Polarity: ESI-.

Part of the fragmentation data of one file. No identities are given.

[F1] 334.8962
peak_mz: 59.009 62.959 78.953 96.968 110.031 120.964 135.012 162.954 188.937 197.084 228.929 294.894 298.870
I(rel): 282 71 212 71 71 212 71 71 1000 71 376 282 71

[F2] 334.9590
peak_mz: 78.956 148.964 166.973
I(rel): 1000 22 104

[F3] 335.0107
peak_mz: 59.010 89.021 89.900 90.026 130.084 131.089 161.051 162.049 172.091 173.101 190.034
I(rel): 64 1000 16 144 109 259 64 32 80 197 16

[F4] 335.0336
peak_mz: 59.010 78.958 106.984 152.994
I(rel): 1000 500 1000 500

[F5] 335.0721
peak_mz: 59.010 61.987 88.036 139.022 160.040 186.119 272.119
I(rel): 664 1000 336 664 336 336 336

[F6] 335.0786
peak_mz: 59.010 85.023 129.015 179.053 187.044 221.015 335.077
I(rel): 1000 202 202 601 202 601 399

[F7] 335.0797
peak_mz: 59.010 85.023 129.015 179.053 187.044 221.015 335.077
I(rel): 1000 202 202 601 202 601 399

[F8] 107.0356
peak_mz: 40.999 42.996 44.995
I(rel): 250 250 1000

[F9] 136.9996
peak_mz: 43.015 59.964 62.960 76.965 78.958 93.026 93.034 94.977
I(rel): 87 171 258 1000 344 171 87 171

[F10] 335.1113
peak_mz: 45.992 58.026 59.010 61.986 87.052 88.036 96.022 115.085 124.038 129.067 130.042 141.065 159.067 159.081 183.073 186.124 192.043 228.132 230.128 258.929 272.128
I(rel): 20 20 20 1000 10 353 10 20 107 20 10 20 20 51 20 116 20 10 10 10 174

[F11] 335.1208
peak_mz: 45.989 58.027 61.986 88.038 115.084 124.037 159.073 183.072 186.122 272.125
I(rel): 13 18 1000 237 16 56 38 20 104 132

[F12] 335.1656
peak_mz: 59.012 61.986 80.963 96.956 126.053 126.903 129.086 133.987 134.891 154.946 195.147 227.200 238.950 239.206 256.964 257.873 258.886 258.917 274.880 298.859 298.912 299.922 309.152 314.909 316.924 317.889 317.922 335.168
I(rel): 70 34 17 17 34 112 17 17 17 17 17 132 25 34 50 17 34 17 59 25 118 17 50 25 1000 25 81 135

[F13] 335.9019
peak_mz: 42.001 61.983 78.954 96.968 120.963 138.986 139.007 175.959 204.039 239.942 256.961 257.915 257.953 274.877 281.954 292.875 317.890 317.918 317.943
I(rel): 470 67 269 582 30 30 30 30 30 30 97 134 67 769 30 30 1000 134 30

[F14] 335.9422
peak_mz: 42.002 96.963 138.979 257.909 257.924 274.879 317.888 317.923
I(rel): 748 252 252 252 252 1000 748 252

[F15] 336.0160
peak_mz: 42.003 61.982 78.956 96.970 154.968 156.931 174.943 185.025 257.922 257.965 274.887 317.881 317.934
I(rel): 216 108 1000 323 216 216 425 108 108 108 425 425 216

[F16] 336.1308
peak_mz: 41.997 42.995 59.011 61.985 72.989 80.962 85.026 96.956 103.052 104.058 110.032 119.044 146.957 146.967 147.042 148.042 149.049 153.039 154.037 160.036 165.051 166.053 167.064 168.055 169.068 170.069 274.880 317.926
I(rel): 27 27 80 130 53 27 53 27 232 27 27 53 27 27 602 106 53 190 27 27 1000 80 130 27 27 53 80 80

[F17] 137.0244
peak_mz: 65.038 76.966 93.032
I(rel): 90 12 1000

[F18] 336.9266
peak_mz: 42.997 59.011 78.954 96.966 136.957 154.970 166.964 198.949 216.896 234.900 234.918 258.919 258.932 274.882 274.905 275.876 282.949 318.884 318.920 318.932
I(rel): 192 1000 350 146 30 30 30 30 30 30 59 117 89 563 30 30 30 458 87 30

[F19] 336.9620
peak_mz: 42.996 59.011 61.984 78.957 80.962 166.976 168.977 254.912 255.237 258.915 258.930 274.882 318.887
I(rel): 61 328 15 1000 208 131 61 15 15 31 31 95 76

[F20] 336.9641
peak_mz: 59.012 96.967 141.011 154.948 172.950 176.929 192.047 192.987 194.939 236.896 255.228 258.922 274.871 318.880
I(rel): 1000 30 91 149 149 121 30 30 149 30 149 91 30 30

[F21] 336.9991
peak_mz: 42.000 42.996 59.011 78.956 96.967 128.031 138.972 156.936 174.941 176.917 241.012 254.907 256.954 258.919 258.969 264.952 274.879 275.881 282.951 282.977 292.880 300.860 300.967 317.886 318.890
I(rel): 50 393 641 448 281 50 50 100 50 25 100 25 25 241 50 25 1000 100 50 25 25 25 50 25 690

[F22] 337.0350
peak_mz: 42.996 59.011 78.956 96.966 150.976 156.934 174.946 198.945 216.904 240.947 255.225 258.921 260.903 264.945 274.879 275.873 282.958 300.969 318.882 318.927
I(rel): 503 654 1000 229 89 637 199 30 60 60 30 190 30 30 646 89 147 60 616 30

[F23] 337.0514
peak_mz: 42.997 59.012 61.988 89.015 96.964 99.004 122.032 125.067 147.032 174.035 190.930 191.041 192.049 193.802 195.056 240.901 252.068 255.232 258.919 258.964 274.882 274.898 318.885 318.902
I(rel): 53 1000 36 18 18 18 36 18 53 18 18 18 708 18 18 18 53 36 74 18 92 18 53 74

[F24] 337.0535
peak_mz: 42.996 59.011 61.982 154.942 162.039 174.037 192.051 254.899 255.230 258.922 274.878 318.875
I(rel): 64 1000 32 32 32 32 620 32 64 128 128 64

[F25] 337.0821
peak_mz: 42.001 42.998 59.012 74.021 78.953 85.023 96.964 99.049 100.982 128.031 128.055 138.972 141.057 143.044 153.060 154.939 167.051 172.957 185.027 210.088 258.917 274.875 275.873 282.961 317.856 318.887 318.935 319.885
I(rel): 15 406 653 31 46 15 46 31 31 62 15 15 15 112 15 15 15 31 31 31 256 1000 93 46 31 730 62 31

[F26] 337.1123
peak_mz: 42.997 44.995 59.010 61.987 71.011 72.993 85.064 94.978 96.959 103.052 113.021 119.046 128.047 131.064 147.044 150.052 154.025 165.052 166.052 168.065 171.046 241.183 241.218 255.233 274.883 300.905 318.886 318.921
I(rel): 149 19 1000 48 39 29 39 29 19 39 19 19 52 39 338 115 48 267 29 105 39 29 83 29 346 29 184 48

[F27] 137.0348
peak_mz: 40.017 50.002 64.017 65.012 66.032 67.026 76.015 76.966 91.025 93.043 94.978
I(rel): 159 25 25 96 355 46 20 362 11 1000 25

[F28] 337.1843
peak_mz: 42.995 59.010 61.983 79.951 96.955 96.960 126.905 135.966 183.008 184.023 198.031 199.161 216.004 225.065 241.183 241.224 252.080 274.882 275.876 275.888 297.156 300.914 316.911 318.883 318.918 318.948 325.182 337.187
I(rel): 28 456 14 14 28 14 14 43 57 28 14 14 14 14 14 43 14 85 14 14 14 14 14 71 28 28 1000 678

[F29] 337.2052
peak_mz: 42.996 59.011 61.983 79.953 80.964 96.957 119.012 122.969 126.903 135.959 137.024 241.176 241.213 266.155 274.875 318.882 318.922 318.942 337.207
I(rel): 67 679 23 44 23 354 23 23 44 23 23 23 44 23 44 44 67 23 1000

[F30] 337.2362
peak_mz: 59.011 61.985 154.941 172.952 176.929 194.937 255.233 269.089 274.887 318.893
I(rel): 1000 49 99 99 99 99 195 49 49 99

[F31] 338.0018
peak_mz: 42.003 42.998 59.009 78.956 96.967 119.012 128.039 143.039 145.056 158.919 168.035 174.946 176.930 248.964 248.981 258.930 259.918 275.876 275.911 276.872 283.948 283.967 318.824 319.887 319.930
I(rel): 56 138 112 289 319 28 28 28 28 28 56 28 28 112 56 28 112 1000 28 112 56 28 28 461 56

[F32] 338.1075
peak_mz: 59.012 60.015 61.983 72.988 86.002 103.050 119.045 140.066 146.963 147.043 148.035 165.056 166.058 180.064 189.066 190.053 231.074 247.055 275.881 279.035 279.054 281.243 311.163 311.185 319.885 338.109
I(rel): 227 79 79 79 40 79 119 40 40 411 196 386 196 79 79 907 40 1000 79 40 40 40 157 79 79 876

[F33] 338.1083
peak_mz: 59.012 60.015 61.983 72.988 86.002 103.050 119.045 140.066 146.963 147.043 148.035 165.056 166.058 180.064 189.066 190.053 231.074 247.055 275.881 279.035 279.054 281.243 311.163 311.185 319.885 338.109
I(rel): 227 79 79 79 40 79 119 40 40 411 196 386 196 79 79 907 40 1000 79 40 40 40 157 79 79 876

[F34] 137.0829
peak_mz: 40.017 45.990 59.010 59.964 66.006 67.027 76.966 79.027 79.960 80.963 93.030 94.978 106.037 108.054
I(rel): 12 26 48 30 12 69 1000 12 12 118 36 118 12 27

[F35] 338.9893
peak_mz: 59.010 78.956 96.967 168.984
I(rel): 27 140 1000 49

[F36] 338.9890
peak_mz: 42.997 59.010 78.956 96.966 138.977 150.979 158.923 168.989 176.932 222.999 241.010 276.879 320.885
I(rel): 43 71 348 1000 59 41 63 17 67 19 39 60 53

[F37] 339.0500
peak_mz: 41.997 58.028 59.010 61.983 79.952 79.961 94.978 99.004 111.016 131.029 134.043 137.016 160.034 165.074 181.033 183.004 184.017 184.085 204.025 207.142 212.051 255.232 276.874 279.230 296.109 320.882 325.181
I(rel): 18 18 791 18 73 37 1000 18 56 18 18 18 18 18 37 37 18 56 18 18 18 37 37 37 18 37 18

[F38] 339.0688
peak_mz: 59.011 60.015 70.994 72.006 78.954 88.035 88.043 102.999 104.995 114.050 114.986 119.013 126.057 128.071 132.013 132.026 134.027 141.014 149.030 156.941 159.059 172.060 176.926 194.939 206.047 258.980 279.230 279.249
I(rel): 1000 11 25 25 11 25 11 11 11 25 60 11 25 25 25 11 11 11 36 11 11 49 25 25 112 36 117 25

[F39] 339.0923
peak_mz: 41.996 42.998 59.011 61.012 61.985 69.007 73.027 75.007 87.006 96.016 96.957 112.013 119.048 139.022 141.012 159.055 176.015 176.926 181.031 182.027 238.897 238.947 256.938 256.963 260.909 276.878 279.234 320.871
I(rel): 40 30 1000 10 63 40 10 10 20 333 10 10 10 513 10 10 10 20 40 147 20 20 20 20 20 40 80 30

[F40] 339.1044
peak_mz: 41.995 59.010 61.986 80.913 103.050 119.049 125.031 126.029 129.089 147.045 148.047 163.114 165.055 166.060 167.053 183.010 184.015 191.049 197.025 197.037 198.032 225.057 239.071 248.050 279.233 280.030 295.108 339.103
I(rel): 16 1000 32 29 30 32 27 16 22 193 22 16 312 16 22 316 27 283 27 16 16 16 22 311 16 22 16 365

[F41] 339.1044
peak_mz: 41.995 59.010 61.986 80.913 103.050 119.049 125.031 126.029 129.089 147.045 148.047 163.114 165.055 166.060 167.053 183.010 184.015 191.049 197.025 197.037 198.032 225.057 239.071 248.050 279.233 280.030 295.108 339.103
I(rel): 16 1000 32 29 30 32 27 16 22 193 22 16 312 16 22 316 27 283 27 16 16 16 22 311 16 22 16 365

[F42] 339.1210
peak_mz: 41.996 59.010 61.983 67.025 110.032 116.043 124.043 125.020 125.045 126.897 140.040 142.059 143.109 153.043 154.065 165.044 167.056 168.037 170.003 179.064 183.004 184.020 197.068 238.081 253.111 279.230 296.102 296.123
I(rel): 720 1000 87 22 125 43 43 22 65 22 43 22 22 560 22 22 976 22 22 43 108 22 43 43 174 43 43 43

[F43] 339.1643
peak_mz: 59.010 61.984 79.956 96.957 163.112 170.005 183.011 184.020 197.022 239.069 255.234 256.965 276.883 277.194 277.869 279.227 319.238 320.887
I(rel): 1000 47 47 47 47 61 431 61 31 31 47 31 61 47 31 31 31 31

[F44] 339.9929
peak_mz: 59.013 60.988 60.992 78.955 94.973 96.960 123.988 154.970 154.997 184.000 234.914 258.044 277.882
I(rel): 192 96 96 1000 96 96 96 989 96 96 287 192 96

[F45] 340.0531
peak_mz: 59.010 88.038 118.915 119.036 191.039 212.014 214.023 218.069 248.983 277.881 280.236
I(rel): 667 333 333 333 333 333 333 1000 333 333 333

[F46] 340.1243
peak_mz: 59.010 60.013 118.916 119.032 166.053 176.051 191.039 214.027 218.067 248.964
I(rel): 1000 500 1000 500 500 500 1000 500 1000 500

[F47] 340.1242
peak_mz: 59.010 75.004 102.999 105.016 118.922 191.041 214.032 218.061 248.967
I(rel): 1000 158 158 623 158 316 158 158 158

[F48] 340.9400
peak_mz: 59.010 78.956 112.980 148.962 156.934 166.975 220.906 281.252
I(rel): 31 1000 12 25 12 171 12 43

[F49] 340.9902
peak_mz: 59.010 76.970 94.978 141.021 176.972 176.983 281.246
I(rel): 677 281 1000 186 94 281 281

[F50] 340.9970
peak_mz: 59.010 61.984 78.954 96.968 98.969 112.982 168.985 171.003 281.245
I(rel): 59 15 225 1000 59 15 59 98 101

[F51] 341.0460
peak_mz: 59.013 68.992 78.958 87.005 89.020 101.022 102.997 112.977 117.011 135.977 161.040 179.047 193.034 281.241
I(rel): 779 132 397 132 265 132 265 265 132 265 132 265 265 1000
